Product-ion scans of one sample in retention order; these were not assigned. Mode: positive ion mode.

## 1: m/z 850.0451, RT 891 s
[153.9891, 3]
[175.9898, 2]
[176.9917, 2]
[182.9637, 3]
[194.1027, 5]
[247.9001, 2]
[278.9231, 2]
[339.9445, 2]
[348.9737, 6]
[388.9702, 3]
[431.9543, 2]
[451.9519, 4]
[490.1479, 2]
[521.9554, 3]
[563.8804, 3]
[563.9346, 2]
[564.8912, 2]
[583.9655, 3]
[606.7415, 2]
[655.9755, 2]
[673.2524, 3]
[675.9775, 14]
[676.9930, 3]
[708.2087, 2]
[728.7975, 2]
[742.6873, 2]
[789.4289, 3]
[807.9984, 100]
[808.9208, 2]
[809.0147, 11]
[810.0079, 5]
[850.0524, 42]

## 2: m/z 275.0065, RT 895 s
[113.9665, 13]
[114.9512, 16]
[122.9933, 8]
[131.9481, 10]
[132.9569, 33]
[142.9542, 13]
[148.9738, 14]
[150.9653, 37]
[155.9742, 17]
[158.9345, 26]
[160.9104, 15]
[168.9662, 8]
[173.9569, 33]
[174.9634, 37]
[176.9892, 8]
[191.9699, 100]
[192.9297, 10]
[192.9772, 20]
[208.0494, 15]
[209.9775, 34]
[211.9837, 9]
[214.9857, 29]
[215.9895, 36]
[216.9409, 9]
[233.0097, 13]
[233.9777, 48]
[234.9547, 14]
[234.9919, 8]
[235.9720, 10]
[237.9967, 11]
[238.8932, 16]
[250.0512, 12]
[250.9856, 10]
[252.9505, 11]
[258.9323, 11]
[261.9599, 15]

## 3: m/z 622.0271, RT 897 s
[129.0635, 10]
[136.0614, 8]
[149.9665, 8]
[162.9661, 9]
[204.9759, 9]
[210.9193, 11]
[211.0418, 9]
[211.0959, 16]
[227.9310, 8]
[229.9134, 10]
[241.9436, 9]
[242.9962, 10]
[243.9346, 10]
[245.9430, 13]
[247.9326, 10]
[267.9417, 18]
[268.9221, 9]
[272.9308, 11]
[272.9839, 10]
[285.9505, 17]
[287.9485, 20]
[290.9313, 13]
[311.9503, 9]
[329.0499, 12]
[340.8599, 8]
[352.9473, 11]
[354.9211, 10]
[355.2589, 14]
[376.8214, 8]
[393.9597, 15]
[455.9966, 11]
[471.8203, 9]
[535.3252, 13]
[541.0206, 13]
[560.8691, 13]
[622.0259, 100]

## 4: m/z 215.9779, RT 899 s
[90.9450, 15]
[98.9732, 11]
[100.9435, 6]
[113.9637, 2]
[115.9615, 2]
[116.9848, 5]
[117.0863, 3]
[128.9434, 2]
[131.9210, 3]
[131.9482, 2]
[132.9566, 100]
[134.9954, 2]
[139.9992, 4]
[142.9536, 24]
[147.9821, 3]
[148.9678, 2]
[149.9601, 22]
[150.9671, 44]
[151.9357, 2]
[155.9731, 19]
[156.9772, 7]
[158.9331, 7]
[158.9950, 3]
[159.9363, 3]
[168.9764, 3]
[172.9805, 6]
[173.9602, 53]
[173.9839, 27]
[174.9749, 7]
[175.9715, 4]
[177.0122, 3]
[190.9802, 5]
[191.9700, 77]
[209.9828, 27]
[210.9875, 3]
[211.9946, 3]

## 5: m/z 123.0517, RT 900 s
[78.0330, 10]
[80.0484, 16]
[87.0375, 3]
[93.0684, 2]
[96.0425, 6]
[96.9969, 4]
[98.0188, 4]
[101.9989, 3]
[102.9500, 3]
[102.9684, 2]
[105.0690, 2]
[111.0045, 2]
[123.0538, 100]

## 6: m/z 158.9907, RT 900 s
[76.9286, 3]
[86.0990, 2]
[88.9454, 2]
[89.0437, 3]
[90.9476, 2]
[95.0871, 4]
[96.9414, 2]
[98.9743, 100]
[99.9804, 5]
[113.9619, 4]
[116.9640, 4]
[116.9852, 10]
[118.9646, 2]
[120.9658, 3]
[122.0031, 3]
[126.9681, 3]
[132.9584, 6]
[133.9560, 4]
[134.9532, 3]
[134.9974, 10]
[140.9619, 3]
[143.9561, 4]
[151.9728, 3]
[153.0065, 3]
[154.0108, 2]
[156.9365, 2]
[156.9639, 3]
[157.1641, 3]

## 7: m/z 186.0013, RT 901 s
[84.9441, 7]
[84.9586, 26]
[98.9756, 100]
[104.9905, 10]
[114.9514, 9]
[116.9798, 24]
[120.9408, 11]
[124.0411, 10]
[125.9827, 11]
[133.9625, 14]
[134.9978, 16]
[139.0082, 8]
[140.0033, 9]
[141.9561, 13]
[142.0307, 9]
[143.9578, 7]
[143.9874, 9]
[144.9792, 15]
[146.0099, 7]
[158.9693, 5]
[159.0036, 13]
[161.0255, 18]
[161.9689, 11]
[163.0144, 67]
[164.0240, 26]
[165.9641, 8]
[179.9784, 11]
[181.0302, 33]

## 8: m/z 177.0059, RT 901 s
[83.9449, 10]
[85.9418, 6]
[90.9482, 13]
[91.0565, 10]
[96.0431, 5]
[96.9964, 9]
[98.9758, 100]
[100.9455, 13]
[100.9923, 7]
[101.0092, 6]
[114.9551, 6]
[116.9835, 32]
[121.0166, 8]
[126.9636, 6]
[128.9863, 6]
[130.9541, 6]
[130.9916, 5]
[131.9520, 7]
[132.0629, 5]
[132.9614, 30]
[133.0635, 5]
[133.9265, 5]
[133.9585, 11]
[137.9796, 6]
[141.0918, 6]
[142.9531, 13]
[147.0838, 7]
[150.9496, 7]
[150.9673, 19]
[157.0586, 8]
[157.9751, 15]
[159.9711, 14]
[174.9528, 8]
[174.9854, 20]
[175.0756, 6]
[177.0066, 6]

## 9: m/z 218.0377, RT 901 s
[90.9489, 22]
[98.9748, 77]
[100.9846, 5]
[101.9448, 6]
[111.9817, 17]
[115.9436, 6]
[116.9630, 6]
[116.9886, 16]
[129.0656, 5]
[129.9964, 9]
[131.9762, 5]
[132.9592, 47]
[133.9657, 7]
[134.9554, 5]
[134.9686, 6]
[142.9555, 8]
[146.9926, 7]
[150.9352, 5]
[150.9688, 19]
[151.9717, 8]
[155.9765, 100]
[156.9615, 18]
[159.0000, 12]
[159.9688, 5]
[168.9789, 5]
[173.9848, 45]
[174.9722, 25]
[176.9708, 7]
[177.0064, 20]
[190.9434, 5]
[191.9726, 10]
[192.9746, 33]
[193.0058, 8]
[195.0148, 8]
[199.9538, 5]
[210.9834, 9]

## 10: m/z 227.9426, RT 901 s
[82.9206, 4]
[84.9591, 27]
[85.9641, 9]
[98.9767, 100]
[99.9460, 4]
[102.9684, 6]
[112.9508, 5]
[115.0068, 6]
[115.9699, 6]
[116.9867, 9]
[125.9859, 16]
[126.9828, 5]
[132.0492, 4]
[140.0020, 21]
[144.9833, 5]
[145.9643, 4]
[158.0162, 13]
[160.9722, 6]
[162.9914, 6]
[167.0090, 8]
[168.9232, 8]
[168.9481, 4]
[176.0254, 16]
[181.0304, 12]
[184.1135, 10]
[184.9189, 4]
[184.9486, 4]
[191.1791, 6]
[198.2331, 4]
[203.9092, 5]
[204.9400, 5]
[204.9967, 6]
[205.9895, 4]
[210.9947, 3]
[214.9321, 5]
[227.9450, 5]

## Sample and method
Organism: Mus musculus
Acquired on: Bruker impact HD (Q-TOF)
Study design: Untargeted metabolomics of maternal and fetal samples from mice at embryonic day 15.5 in a maternal immune stimulation (MIA) pregnancy model.
Time: embryonic day 15.5
Project: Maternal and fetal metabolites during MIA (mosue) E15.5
